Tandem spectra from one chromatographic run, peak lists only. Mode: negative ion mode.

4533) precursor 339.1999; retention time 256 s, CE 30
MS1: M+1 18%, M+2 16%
MAIN PEAKS, >10%:
339.1998
OTHER PEAKS, <10%:
146.9380; 226.9377; 226.9613; 302.3058; 303.9190

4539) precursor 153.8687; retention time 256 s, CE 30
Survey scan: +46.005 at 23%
MAIN PEAKS, >10%:
153.8687
OTHER PEAKS, <10%:
82.0297; 99.1115; 109.0306; 112.0403

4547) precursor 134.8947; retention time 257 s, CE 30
MAIN PEAKS, >10%:
134.8947
OTHER PEAKS, <10%:
74.9563; 75.0089; 92.0254; 99.9260

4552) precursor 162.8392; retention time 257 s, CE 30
MAIN PEAKS, >10%:
162.8400
OTHER PEAKS, <10%:
59.0140; 73.0293; 74.0330; 91.0554; 118.9926; 119.0502; 119.9080

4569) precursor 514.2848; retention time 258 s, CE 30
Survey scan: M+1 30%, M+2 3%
MAIN PEAKS, >10%:
514.2846
OTHER PEAKS, <10%:
57.1435

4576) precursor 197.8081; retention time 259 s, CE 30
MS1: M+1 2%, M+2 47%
MAIN PEAKS, >10%:
160.8422; 162.8392; 197.8080

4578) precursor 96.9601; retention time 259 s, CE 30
MAIN PEAKS, >10%:
78.9591; 96.9603

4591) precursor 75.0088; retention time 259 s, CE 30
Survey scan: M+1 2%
MAIN PEAKS, >10%:
75.0087
OTHER PEAKS, <10%:
72.9931

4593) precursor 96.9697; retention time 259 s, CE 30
MAIN PEAKS, >10%:
78.9590; 96.9697

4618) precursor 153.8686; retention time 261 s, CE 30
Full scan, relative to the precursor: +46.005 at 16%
MAIN PEAKS, >10%:
153.8687
OTHER PEAKS, <10%:
107.8917; 112.0408; 136.8777

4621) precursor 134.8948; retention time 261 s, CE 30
MAIN PEAKS, >10%:
134.8946
OTHER PEAKS, <10%:
99.9258

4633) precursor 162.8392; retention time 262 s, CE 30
MAIN PEAKS, >10%:
162.8403
OTHER PEAKS, <10%:
59.0137; 73.0296; 74.0328; 86.0779; 91.0554; 118.9925; 119.0501; 119.9075; 135.0087

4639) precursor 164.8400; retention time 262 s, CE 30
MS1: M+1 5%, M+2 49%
MAIN PEAKS, >10%:
121.0296; 147.0454; 164.8385
OTHER PEAKS, <10%:
40.9105; 72.9931; 96.9694; 103.0559; 119.0505; 120.9076; 136.9324

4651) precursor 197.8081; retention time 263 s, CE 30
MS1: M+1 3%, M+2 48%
MAIN PEAKS, >10%:
160.8422; 162.8392; 197.8080

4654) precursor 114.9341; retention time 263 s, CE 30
MAIN PEAKS, >10%:
114.9341
OTHER PEAKS, <10%:
41.9985; 59.0137; 71.0138; 71.0502; 72.9277; 84.9033; 97.9316; 111.1329

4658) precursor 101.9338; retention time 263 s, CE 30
MAIN PEAKS, >10%:
101.9337
OTHER PEAKS, <10%:
58.0297; 59.0140; 73.0294; 74.0247; 74.0327; 83.9307

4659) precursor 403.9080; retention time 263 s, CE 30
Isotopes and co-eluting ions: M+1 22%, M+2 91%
MAIN PEAKS, >10%:
160.8422

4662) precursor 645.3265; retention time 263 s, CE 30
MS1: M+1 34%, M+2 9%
MAIN PEAKS, >10%:
78.9590; 152.9959; 171.0063; 553.2781; 645.3257

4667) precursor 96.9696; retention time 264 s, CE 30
MAIN PEAKS, >10%:
78.9590; 96.9697

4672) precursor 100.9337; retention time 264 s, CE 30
MAIN PEAKS, >10%:
100.9336
OTHER PEAKS, <10%:
55.0190; 57.0345; 59.0138; 73.0295

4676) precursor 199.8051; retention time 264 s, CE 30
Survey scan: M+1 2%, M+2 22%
MAIN PEAKS, >10%:
162.8393; 164.8363; 199.8051
OTHER PEAKS, <10%:
125.8735

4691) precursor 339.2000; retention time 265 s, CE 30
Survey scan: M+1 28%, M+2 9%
MAIN PEAKS, >10%:
339.1995
OTHER PEAKS, <10%:
146.9380

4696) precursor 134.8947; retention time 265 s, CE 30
MAIN PEAKS, >10%:
134.8946
OTHER PEAKS, <10%:
99.9258

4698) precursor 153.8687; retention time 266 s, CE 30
MAIN PEAKS, >10%:
153.8687
OTHER PEAKS, <10%:
46.9752; 82.0303; 110.0790; 112.0406

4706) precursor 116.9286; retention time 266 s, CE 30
MAIN PEAKS, >10%:
116.9286
OTHER PEAKS, <10%:
73.0295; 99.9258

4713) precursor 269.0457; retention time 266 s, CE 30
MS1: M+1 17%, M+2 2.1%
MAIN PEAKS, >10%:
269.0453
OTHER PEAKS, <10%:
268.9689; 269.1058; 269.1216

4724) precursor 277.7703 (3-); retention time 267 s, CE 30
MAIN PEAKS, >10%:
129.0669; 134.8946; 241.7937; 242.1766
OTHER PEAKS, <10%:
96.0457; 115.0401; 241.8250

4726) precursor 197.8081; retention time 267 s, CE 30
MAIN PEAKS, >10%:
160.8421; 162.8391; 197.8079

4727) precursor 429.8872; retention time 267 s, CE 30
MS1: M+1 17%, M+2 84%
MAIN PEAKS, >10%:
160.8421

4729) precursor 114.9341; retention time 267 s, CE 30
MAIN PEAKS, >10%:
114.9341
OTHER PEAKS, <10%:
41.9986; 59.0140; 59.9332; 71.0137; 71.0503; 97.9310; 99.9257

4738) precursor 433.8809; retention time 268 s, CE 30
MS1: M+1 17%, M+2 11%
MAIN PEAKS, >10%:
162.8394; 164.8362

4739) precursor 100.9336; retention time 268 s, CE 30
MAIN PEAKS, >10%:
57.0345; 58.0298; 59.0136; 73.0296; 74.0246; 83.9309; 100.9335

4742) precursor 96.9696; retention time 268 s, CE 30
MAIN PEAKS, >10%:
78.9590; 96.9697

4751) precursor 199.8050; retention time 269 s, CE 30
MAIN PEAKS, >10%:
162.8392; 164.8362; 199.8051

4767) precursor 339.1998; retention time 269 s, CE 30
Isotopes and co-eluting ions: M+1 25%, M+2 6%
MAIN PEAKS, >10%:
339.1996
OTHER PEAKS, <10%:
146.9385; 208.9584

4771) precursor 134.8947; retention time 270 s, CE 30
MAIN PEAKS, >10%:
134.8947
OTHER PEAKS, <10%:
99.9258

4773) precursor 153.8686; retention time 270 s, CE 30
MAIN PEAKS, >10%:
153.8686
OTHER PEAKS, <10%:
82.0297

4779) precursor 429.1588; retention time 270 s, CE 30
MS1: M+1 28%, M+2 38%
MAIN PEAKS, >10%:
100.9335; 116.9284; 160.8422; 293.0486; 375.1248; 393.1360
OTHER PEAKS, <10%:
237.0229; 249.0580; 429.1599

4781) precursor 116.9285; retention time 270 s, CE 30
MAIN PEAKS, >10%:
116.9285
OTHER PEAKS, <10%:
73.0295; 99.9258

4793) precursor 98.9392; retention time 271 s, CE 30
MAIN PEAKS, >10%:
55.0190; 98.9392
OTHER PEAKS, <10%:
43.0190; 71.0138

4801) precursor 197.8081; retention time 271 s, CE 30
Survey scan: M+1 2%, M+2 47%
MAIN PEAKS, >10%:
160.8422; 162.8392; 197.8080

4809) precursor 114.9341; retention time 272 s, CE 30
MAIN PEAKS, >10%:
114.9341
OTHER PEAKS, <10%:
59.0141; 71.0137; 71.0503; 97.9313; 99.9259

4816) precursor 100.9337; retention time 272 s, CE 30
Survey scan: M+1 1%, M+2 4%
MAIN PEAKS, >10%:
100.9336
OTHER PEAKS, <10%:
59.0138; 73.0295

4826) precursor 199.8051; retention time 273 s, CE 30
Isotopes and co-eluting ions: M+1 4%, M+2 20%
MAIN PEAKS, >10%:
162.8392; 164.8362; 199.8050

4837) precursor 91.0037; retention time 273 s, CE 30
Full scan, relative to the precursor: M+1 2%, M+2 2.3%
MAIN PEAKS, >10%:
44.9982

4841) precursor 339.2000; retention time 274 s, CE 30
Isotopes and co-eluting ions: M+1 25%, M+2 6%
MAIN PEAKS, >10%:
339.1995
OTHER PEAKS, <10%:
339.0901; 339.3071

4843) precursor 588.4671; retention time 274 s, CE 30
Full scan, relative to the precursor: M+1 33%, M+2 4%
MAIN PEAKS, >10%:
588.4668
OTHER PEAKS, <10%:
139.0988; 255.2336; 313.2437

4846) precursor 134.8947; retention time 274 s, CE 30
MAIN PEAKS, >10%:
134.8946
OTHER PEAKS, <10%:
134.0473; 134.8659; 134.9221; 135.0316

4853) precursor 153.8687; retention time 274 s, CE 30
MAIN PEAKS, >10%:
153.8687
OTHER PEAKS, <10%:
82.0297; 87.8877

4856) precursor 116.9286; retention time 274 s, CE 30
MAIN PEAKS, >10%:
116.9285
OTHER PEAKS, <10%:
73.0294; 99.9258

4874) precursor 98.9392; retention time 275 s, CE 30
MAIN PEAKS, >10%:
98.9392
OTHER PEAKS, <10%:
55.0190; 71.0137

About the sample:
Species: Lacticaseibacillus casei
Mass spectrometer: Thermo Orbitrap Exploris 120
Sample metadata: treatment: hydrogen peroxide oxidative stress; time: 2 hours; medium: MRS; dose: 1.5 mM; material: bacterial cells; genotype: wild type; method: negative ion mode, reversed phase
Data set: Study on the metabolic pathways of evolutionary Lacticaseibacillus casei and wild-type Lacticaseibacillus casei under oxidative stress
